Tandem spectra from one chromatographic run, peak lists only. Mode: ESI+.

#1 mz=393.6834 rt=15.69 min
<mz_values>268.1461 134.0939 269.1235 335.1958 267.1696 323.2256 199.1159 322.2360 211.1087 251.1604 227.1070 375.2927 336.2333 283.2231 291.1373 337.2197 252.1041 225.1341</mz_values>
<intensity_values>100 27 26 15 14 11 8 8 6 6 5 5 4 4 4 4 4 4</intensity_values>

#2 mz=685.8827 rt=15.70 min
<mz_values>599.2245 643.3298 600.2656 515.3204 625.1741 493.2888 680.3969 581.3643 598.1985 581.1030 646.8352 405.1881 644.2368 415.8969 683.2413 667.4752 634.3657 307.1158</mz_values>
<intensity_values>100 55 41 22 20 16 12 11 11 11 11 9 9 9 9 8 8 7</intensity_values>

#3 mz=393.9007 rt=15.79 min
<mz_values>268.1456 269.1563 134.1210 267.1089 323.2034 211.1263 199.0807 322.2327 309.2060 335.1717 251.2069 270.1429 283.1635 375.2654 337.2790 213.0804 223.1317 291.2083</mz_values>
<intensity_values>100 44 40 23 17 14 13 12 11 11 10 7 6 6 5 5 5 5</intensity_values>

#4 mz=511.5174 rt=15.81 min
<mz_values>377.2687 467.1729 383.2795 493.1020 283.1101 464.3007 495.3911 465.3093 371.3442 469.1951 327.1487 436.2856 378.3084 492.3739 379.1585 442.9594 481.1985 361.1700</mz_values>
<intensity_values>100 73 62 48 46 43 40 39 30 29 26 26 24 24 21 18 16 16</intensity_values>

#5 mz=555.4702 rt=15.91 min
<mz_values>511.2026 467.1433 371.2509 512.2938 423.2019 538.0990 449.1945 519.3499 535.2094 493.1428 332.1468 327.1687 297.1470 493.4214 441.3206 257.0536 305.1399 394.2719</mz_values>
<intensity_values>100 40 35 34 32 28 27 25 24 22 20 20 19 17 16 15 15 15</intensity_values>

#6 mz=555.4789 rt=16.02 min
<mz_values>511.2103 499.3329 493.2374 536.4247 467.1486 512.3365 506.3421 313.1375 414.6832 539.1997 315.1475 509.3010 553.2615 327.2418 538.4608 213.0844 371.1135 532.5220</mz_values>
<intensity_values>100 56 29 25 25 25 22 21 19 18 16 16 15 14 14 13 13 13</intensity_values>

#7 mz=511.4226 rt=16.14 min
<mz_values>467.1843 295.2675 327.1319 493.3363 283.2610 405.1409 377.2441 424.1608 429.2405 425.3344 339.1148 177.1866 492.1868 202.0537 421.2720 361.1063 451.0230 509.1753</mz_values>
<intensity_values>100 28 27 25 20 15 15 14 14 14 13 12 12 12 11 11 11 11</intensity_values>

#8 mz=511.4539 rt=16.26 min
<mz_values>467.0738 283.1517 377.2966 449.1651 467.2614 495.3055 356.3035 296.9596 464.9281 162.1774 494.2790 219.1467 379.1644 327.0529 405.1422 256.8964 171.0531 199.0217</mz_values>
<intensity_values>100 97 52 50 45 38 33 26 23 22 21 21 19 19 17 17 17 16</intensity_values>

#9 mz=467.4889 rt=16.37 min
<mz_values>423.0931 283.1049 196.1062 421.3457 239.1144 449.2081 433.3031 174.1433 311.0102 451.3233 379.2957 450.7752 339.0752 419.2097 412.1781 410.4280 317.1469 221.0216</mz_values>
<intensity_values>100 73 65 64 63 51 45 44 40 37 36 36 34 26 26 25 24 22</intensity_values>

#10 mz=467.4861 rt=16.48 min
<mz_values>423.1616 239.0959 196.1080 449.2924 421.1702 424.1908 326.2384 451.3971 418.1655 380.0532 337.1157 448.2895 312.0950 355.0547 450.2516 368.3278 405.7719 203.1065</mz_values>
<intensity_values>100 56 50 38 38 33 32 31 30 29 28 28 25 19 19 18 17 16</intensity_values>

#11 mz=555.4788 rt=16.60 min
<mz_values>511.3085 553.3317 493.2218 519.2832 361.1388 327.1218 371.0329 536.3054 535.8879 332.1166 242.9850 270.1761 439.1475 487.3039 513.2148 537.1496 466.1156 461.2938</mz_values>
<intensity_values>100 36 23 20 19 19 17 13 13 12 12 11 11 10 9 9 9 8</intensity_values>

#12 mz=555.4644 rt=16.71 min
<mz_values>511.1653 449.2280 467.0527 519.4164 276.1717 415.2411 283.1195 553.2598 337.3030 512.1775 493.2095 420.2719 361.0529 291.1779 294.2717 364.2414 379.0847 470.3057</mz_values>
<intensity_values>100 44 35 29 27 20 20 19 17 15 15 15 15 14 14 14 13 13</intensity_values>

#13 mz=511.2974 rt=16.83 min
<mz_values>467.1895 468.1525 327.1663 273.2275 283.0968 449.3814 465.5197 335.2045 456.2750 199.1654 284.0605 494.3054 311.1420 261.1341 305.2096 509.3300 428.3655 358.1467</mz_values>
<intensity_values>100 43 36 26 26 24 24 22 20 19 17 17 16 16 15 14 13 12</intensity_values>

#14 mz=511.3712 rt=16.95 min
<mz_values>467.1348 449.1626 327.1386 495.1471 283.0408 328.2090 423.0887 405.1497 465.2949 494.4051 493.2828 468.2628 377.2835 421.3030 317.2406 398.2699 257.1670 307.2091</mz_values>
<intensity_values>100 94 55 54 52 47 46 43 41 39 36 32 32 31 31 30 29 26</intensity_values>

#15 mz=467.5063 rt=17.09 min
<mz_values>239.1018 423.1490 410.2849 450.3925 424.2020 451.2895 283.1016 242.9288 328.2419 361.2111 261.0026 422.3872 427.2719 311.0667 245.0218 448.2827 411.3088 465.1903</mz_values>
<intensity_values>100 95 63 55 43 41 36 36 33 31 29 26 24 23 23 22 19 19</intensity_values>

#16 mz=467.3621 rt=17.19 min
<mz_values>423.1920 239.0512 283.0939 424.1764 450.0330 405.1474 317.1318 355.1201 143.9904 250.1158 174.9593 191.0844 286.0531 398.2405 451.3937 434.2788 228.8657 339.1233</mz_values>
<intensity_values>100 75 54 34 24 24 23 23 20 20 20 19 17 17 17 16 15 15</intensity_values>

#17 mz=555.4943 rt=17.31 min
<mz_values>511.2150 273.1896 512.2637 537.2018 536.2355 467.1137 287.1718 327.2505 538.3672 539.8851 405.1063 361.1410 513.1670 371.1391 295.2092 329.1153 297.1752 518.2413</mz_values>
<intensity_values>100 36 26 25 22 19 17 15 15 14 14 13 12 11 11 11 11 10</intensity_values>

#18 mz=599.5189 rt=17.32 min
<mz_values>317.1935 318.1259 555.2404 361.1286 259.0013 581.2072 467.2230 493.1502 405.1788 319.2079</mz_values>
<intensity_values>100 18 13 4 3 3 3 2 2 2</intensity_values>

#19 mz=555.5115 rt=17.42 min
<mz_values>538.4965 511.1819 449.1736 512.1708 467.1822 537.1886 513.1505 539.6238 379.2232 423.0878 411.1784 389.0682 539.2460 334.9908 372.1806 361.1644 493.2552 544.6785</mz_values>
<intensity_values>100 51 24 16 15 12 11 9 9 9 8 8 7 7 7 7 7 7</intensity_values>

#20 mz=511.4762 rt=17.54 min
<mz_values>467.2426 317.0639 423.2099 465.4141 391.1467 491.4822 493.3924 273.0385 327.1836 413.2980 301.0815 283.0314 449.2689 328.0844 464.8042 283.1874 492.0536 380.2723</mz_values>
<intensity_values>100 71 67 37 35 34 33 32 31 31 29 29 28 24 24 24 23 22</intensity_values>

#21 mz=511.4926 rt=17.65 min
<mz_values>467.2224 283.1972 450.1632 327.1063 397.3086 493.2134 230.9546 466.3538 377.1624 469.1946 242.9281 199.2405 423.2216 509.1899 453.0845 361.1238 204.9474 377.4294</mz_values>
<intensity_values>100 69 46 28 27 25 25 23 22 20 19 19 19 18 16 16 15 15</intensity_values>

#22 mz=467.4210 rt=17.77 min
<mz_values>423.2096 385.1837 337.1058 339.0638 412.1812 327.1365 451.3025 421.0400 299.1486 242.9907 239.1329 399.1945 448.9466 390.1646 355.0084 259.0536 439.1806 424.2539</mz_values>
<intensity_values>100 68 60 56 47 43 40 36 33 33 30 30 29 29 28 27 27 27</intensity_values>

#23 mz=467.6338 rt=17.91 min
<mz_values>339.1104 412.2544 427.2684 337.0999 379.1878 299.2102 406.1815 392.2219 424.1641 189.0474 306.2575 239.0904 399.2395 171.0019 413.3152 449.1674 200.9719 423.2056</mz_values>
<intensity_values>100 65 60 55 48 44 43 40 40 40 39 39 38 35 33 32 31 29</intensity_values>

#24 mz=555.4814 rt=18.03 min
<mz_values>511.2213 299.1759 536.4504 513.2910 423.2192 537.3464 493.2884 502.4911 300.0474 490.0219 532.5896 449.1466 339.0551 467.1716 512.1401 345.0891 506.7721 531.1183</mz_values>
<intensity_values>100 33 29 26 20 16 15 13 13 12 11 11 11 11 10 9 9 9</intensity_values>

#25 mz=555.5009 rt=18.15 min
<mz_values>511.2313 299.2382 423.1365 493.2078 538.5204 449.2639 405.2080 416.7718 538.2497 533.4458 412.9213 471.9717 361.2097 486.5842 519.4957 512.1874 424.2206 505.7718</mz_values>
<intensity_values>100 68 30 27 26 23 22 20 18 18 18 17 15 15 14 13 13 13</intensity_values>

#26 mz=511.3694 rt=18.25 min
<mz_values>467.2431 494.1725 493.3943 509.1891 487.3374 469.1799 371.1886 327.1667 449.1453 377.4005 423.2157 468.3023 491.5638 480.1134 495.3432 507.1738 486.8469 420.1517</mz_values>
<intensity_values>100 24 20 19 19 18 16 16 15 15 15 14 14 13 13 13 12 12</intensity_values>

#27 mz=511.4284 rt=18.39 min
<mz_values>467.1734 423.1714 408.2405 492.2714 445.7098 487.4913 447.1764 304.0677 471.5033 448.4923 453.1140 494.1701 449.2407 368.9601 377.1721 464.2039 505.8972 287.0137</mz_values>
<intensity_values>100 40 21 20 18 17 17 17 16 16 15 14 14 13 13 13 13 13</intensity_values>

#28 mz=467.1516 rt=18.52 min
<mz_values>421.1799 423.1758 421.8730 444.9880 366.9802 444.0338 458.2940 369.8821 425.1780 441.1793 385.3819 221.0607 429.1174 437.3832 304.9616 436.7418 404.3678 443.8101</mz_values>
<intensity_values>100 94 81 79 77 59 52 50 49 47 41 41 40 39 38 38 37 37</intensity_values>

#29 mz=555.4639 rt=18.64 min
<mz_values>511.2236 455.1526 493.0717 510.0129 467.2852 495.2058 456.1335 379.0940 504.1084 475.1005 445.3661 449.1652 500.6848 500.4281 512.2158 537.0463 196.9598 473.2406</mz_values>
<intensity_values>100 29 22 20 20 17 14 14 13 12 12 10 9 8 8 8 8 8</intensity_values>

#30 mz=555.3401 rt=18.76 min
<mz_values>511.1645 455.2765 467.1340 493.2534 449.2267 362.8837 531.0061 511.3499 527.1935 361.9434 553.2213 422.8661 494.0225 527.8034 379.1449 454.5547 448.0842 535.3076</mz_values>
<intensity_values>100 78 71 68 50 42 41 40 39 34 32 31 27 26 26 25 24 23</intensity_values>

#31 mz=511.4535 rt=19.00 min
<mz_values>467.1752 507.8468 446.0341 449.1954 493.8867 484.7903 493.0811 504.1819 468.2687 488.5223 491.8758 423.1983 438.1150 477.7754 405.0555 268.0919 494.8484 419.4927</mz_values>
<intensity_values>100 64 56 42 42 41 37 37 35 31 28 28 27 27 27 26 24 23</intensity_values>

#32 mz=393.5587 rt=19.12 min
<mz_values>268.0949 269.1246 267.0908 376.2585 251.1290 375.2704 335.2006 211.0745 283.1963 173.0553 371.0925 363.0762 149.0435 322.3274 209.0802 266.0272 134.1024 277.2380</mz_values>
<intensity_values>100 57 44 15 15 14 14 13 10 10 9 9 9 8 7 7 6 6</intensity_values>

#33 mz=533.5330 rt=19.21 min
<mz_values>489.1620 251.0955 233.0541 220.9879 339.1754 177.1112 239.0242 189.0569 295.1381 427.7544 283.0220 445.3049 490.2358 445.1227 515.0828 514.7036 239.1900 522.1180</mz_values>
<intensity_values>100 42 37 35 34 32 31 31 29 28 28 28 27 27 27 25 24 22</intensity_values>

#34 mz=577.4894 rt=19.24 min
<mz_values>489.2030 533.1739 214.9916 221.0671 543.1351 283.0836 188.8727 177.0049 339.0761 566.4281 560.2679 232.7419 259.1876 534.2274 295.1377 427.0542 447.0769 383.1248</mz_values>
<intensity_values>100 53 36 35 33 32 31 29 25 25 25 21 21 20 20 20 20 20</intensity_values>

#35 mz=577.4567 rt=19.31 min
<mz_values>215.0405 489.2531 533.2078 383.1190 239.1073 189.0870 327.2258 339.1135 558.3363 384.1423 518.0869 221.0551 490.2212 559.1005 277.1074 265.2418 232.2761 401.2892</mz_values>
<intensity_values>100 70 53 41 39 38 26 26 25 23 21 21 19 18 18 17 15 14</intensity_values>

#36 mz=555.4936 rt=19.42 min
<mz_values>494.1065 522.7407 454.9722 382.4643 541.3483 537.3820 273.0219 476.3035 511.1193 480.9696 326.9283 511.3976 510.7718 533.4167 494.8367 516.0562 532.0880 348.7420</mz_values>
<intensity_values>100 97 66 58 58 54 49 48 47 46 46 45 40 39 38 35 34 34</intensity_values>

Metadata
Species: Fungi
Mass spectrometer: amaZon X
Preparation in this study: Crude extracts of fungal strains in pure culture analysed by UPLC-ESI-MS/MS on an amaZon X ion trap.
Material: crude extract of pure fungal culture
Method: UPLC-ESI-MS/MS, amaZon X
Setting: root endosphere isolate
Data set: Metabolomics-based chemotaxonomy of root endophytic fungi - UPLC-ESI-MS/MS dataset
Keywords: Endophytes, Fungi
